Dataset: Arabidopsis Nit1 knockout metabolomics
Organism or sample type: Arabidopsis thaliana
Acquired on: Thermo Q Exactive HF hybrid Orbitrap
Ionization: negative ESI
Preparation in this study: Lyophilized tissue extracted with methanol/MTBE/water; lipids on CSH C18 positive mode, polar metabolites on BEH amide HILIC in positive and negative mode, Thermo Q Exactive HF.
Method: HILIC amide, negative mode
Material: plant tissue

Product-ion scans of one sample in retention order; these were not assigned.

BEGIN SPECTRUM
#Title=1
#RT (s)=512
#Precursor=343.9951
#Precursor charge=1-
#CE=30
│ m/z │ intensité │
│ 343.995 │ 100 │
│ 300.005 │ 85 │
│ 274.026 │ 5 │
│ 271.975 │ 4 │
│ 256.015 │ 39 │
│ 245.994 │ 17 │
│ 227.983 │ 17 │
│ 226.976 │ 8 │
│ 212.025 │ 11 │
│ 203.960 │ 5 │
│ 183.994 │ 3 │
│ 158.962 │ 13 │
│ 104.927 │ 12 │
│ 103.919 │ 19 │
│ 87.924 │ 5 │
END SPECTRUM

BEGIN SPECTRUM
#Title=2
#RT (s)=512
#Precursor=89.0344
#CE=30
│ m/z │ intensité │
│ 89.034 │ 21 │
│ 72.008 │ 100 │
END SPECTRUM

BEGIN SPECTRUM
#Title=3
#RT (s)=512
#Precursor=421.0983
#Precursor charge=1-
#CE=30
│ m/z │ intensité │
│ 245.043 │ 100 │
│ 171.006 │ 8 │
│ 152.995 │ 24 │
│ 78.958 │ 4 │
END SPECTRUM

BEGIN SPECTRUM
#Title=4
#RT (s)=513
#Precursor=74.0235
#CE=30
│ m/z │ intensité │
│ 74.023 │ 100 │
END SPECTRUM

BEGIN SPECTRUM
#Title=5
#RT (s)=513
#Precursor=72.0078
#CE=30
│ m/z │ intensité │
│ 72.008 │ 100 │
END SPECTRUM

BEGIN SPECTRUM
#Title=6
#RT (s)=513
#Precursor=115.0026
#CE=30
│ m/z │ intensité │
│ 115.002 │ 11 │
│ 71.013 │ 100 │
END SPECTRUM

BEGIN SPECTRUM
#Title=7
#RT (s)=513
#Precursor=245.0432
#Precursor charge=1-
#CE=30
│ m/z │ intensité │
│ 245.043 │ 100 │
│ 216.968 │ 4 │
│ 171.006 │ 33 │
│ 152.995 │ 71 │
│ 78.958 │ 18 │
END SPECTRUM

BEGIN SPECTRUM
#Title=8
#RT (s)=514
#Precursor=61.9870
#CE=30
│ m/z │ intensité │
│ 61.987 │ 100 │
END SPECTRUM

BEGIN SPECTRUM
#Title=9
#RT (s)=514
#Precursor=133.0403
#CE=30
│ m/z │ intensité │
│ 115.003 │ 100 │
│ 89.023 │ 7 │
│ 72.992 │ 12 │
│ 71.013 │ 54 │
END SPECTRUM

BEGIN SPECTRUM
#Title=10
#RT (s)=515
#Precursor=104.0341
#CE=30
│ m/z │ intensité │
│ 104.034 │ 34 │
│ 74.024 │ 100 │
│ 72.008 │ 54 │
END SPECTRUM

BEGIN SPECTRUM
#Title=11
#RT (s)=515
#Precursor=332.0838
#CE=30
│ m/z │ intensité │
│ 61.987 │ 100 │
END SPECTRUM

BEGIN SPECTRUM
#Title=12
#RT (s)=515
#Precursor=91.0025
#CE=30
│ m/z │ intensité │
│ 79.793 │ 90 │
│ 72.089 │ 87 │
│ 60.004 │ 81 │
│ 51.122 │ 100 │
END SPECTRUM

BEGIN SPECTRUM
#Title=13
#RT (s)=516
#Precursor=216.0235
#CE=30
│ m/z │ intensité │
│ 216.024 │ 6 │
│ 131.045 │ 58 │
│ 114.019 │ 6 │
│ 113.035 │ 13 │
│ 61.987 │ 100 │
END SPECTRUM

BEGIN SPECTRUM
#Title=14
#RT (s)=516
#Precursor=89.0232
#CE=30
│ m/z │ intensité │
│ 89.023 │ 70 │
│ 72.008 │ 100 │
│ 60.992 │ 13 │
END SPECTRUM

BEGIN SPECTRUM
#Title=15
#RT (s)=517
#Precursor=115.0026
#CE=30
│ m/z │ intensité │
│ 115.003 │ 11 │
│ 71.013 │ 100 │
END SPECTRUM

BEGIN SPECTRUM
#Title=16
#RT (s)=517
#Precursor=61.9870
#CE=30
│ m/z │ intensité │
│ 61.987 │ 100 │
END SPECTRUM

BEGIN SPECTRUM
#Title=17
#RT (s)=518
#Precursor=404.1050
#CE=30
│ m/z │ intensité │
│ 312.017 │ 4 │
│ 61.987 │ 100 │
END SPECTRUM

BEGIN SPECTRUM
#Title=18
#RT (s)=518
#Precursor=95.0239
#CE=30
│ m/z │ intensité │
│ 86.031 │ 100 │
│ 76.969 │ 91 │
│ 53.247 │ 88 │
END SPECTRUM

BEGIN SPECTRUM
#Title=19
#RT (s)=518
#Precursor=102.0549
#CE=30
│ m/z │ intensité │
│ 102.055 │ 100 │
│ 84.044 │ 1 │
│ 67.079 │ 1 │
END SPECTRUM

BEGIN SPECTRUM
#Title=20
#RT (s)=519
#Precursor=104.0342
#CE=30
│ m/z │ intensité │
│ 104.034 │ 43 │
│ 74.023 │ 100 │
│ 72.008 │ 52 │
END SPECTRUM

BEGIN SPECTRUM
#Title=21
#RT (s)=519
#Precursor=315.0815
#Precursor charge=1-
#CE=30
│ m/z │ intensité │
│ 315.082 │ 7 │
│ 168.027 │ 30 │
│ 146.045 │ 100 │
│ 128.034 │ 17 │
│ 102.055 │ 12 │
END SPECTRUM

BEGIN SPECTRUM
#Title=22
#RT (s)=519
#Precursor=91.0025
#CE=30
│ m/z │ intensité │
│ 83.356 │ 100 │
│ 71.372 │ 86 │
│ 69.966 │ 74 │
END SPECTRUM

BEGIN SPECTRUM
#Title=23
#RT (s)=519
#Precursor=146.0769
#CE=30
│ m/z │ intensité │
│ 128.034 │ 48 │
│ 102.055 │ 100 │
END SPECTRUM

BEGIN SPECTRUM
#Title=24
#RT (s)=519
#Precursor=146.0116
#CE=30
│ m/z │ intensité │
│ 128.034 │ 46 │
│ 102.055 │ 100 │
END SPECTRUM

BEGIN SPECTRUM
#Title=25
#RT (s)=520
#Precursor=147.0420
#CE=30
│ m/z │ intensité │
│ 129.038 │ 59 │
│ 103.058 │ 100 │
│ 102.055 │ 25 │
END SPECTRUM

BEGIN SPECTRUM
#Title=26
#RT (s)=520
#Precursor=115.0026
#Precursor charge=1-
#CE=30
│ m/z │ intensité │
│ 115.003 │ 13 │
│ 71.013 │ 100 │
END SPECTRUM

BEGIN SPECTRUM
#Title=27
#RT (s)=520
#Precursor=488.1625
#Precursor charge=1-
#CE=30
│ m/z │ intensité │
│ 146.045 │ 100 │
│ 128.034 │ 19 │
│ 102.055 │ 15 │
END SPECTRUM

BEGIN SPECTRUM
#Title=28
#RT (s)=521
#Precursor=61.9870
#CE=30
│ m/z │ intensité │
│ 61.987 │ 100 │
END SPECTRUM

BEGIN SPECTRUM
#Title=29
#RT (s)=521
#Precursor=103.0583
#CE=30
│ m/z │ intensité │
│ 103.058 │ 100 │
│ 94.103 │ 2 │
│ 77.415 │ 2 │
│ 59.013 │ 9 │
END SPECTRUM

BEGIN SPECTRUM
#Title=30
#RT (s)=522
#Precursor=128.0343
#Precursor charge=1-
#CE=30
│ m/z │ intensité │
│ 128.034 │ 100 │
│ 82.028 │ 3 │
END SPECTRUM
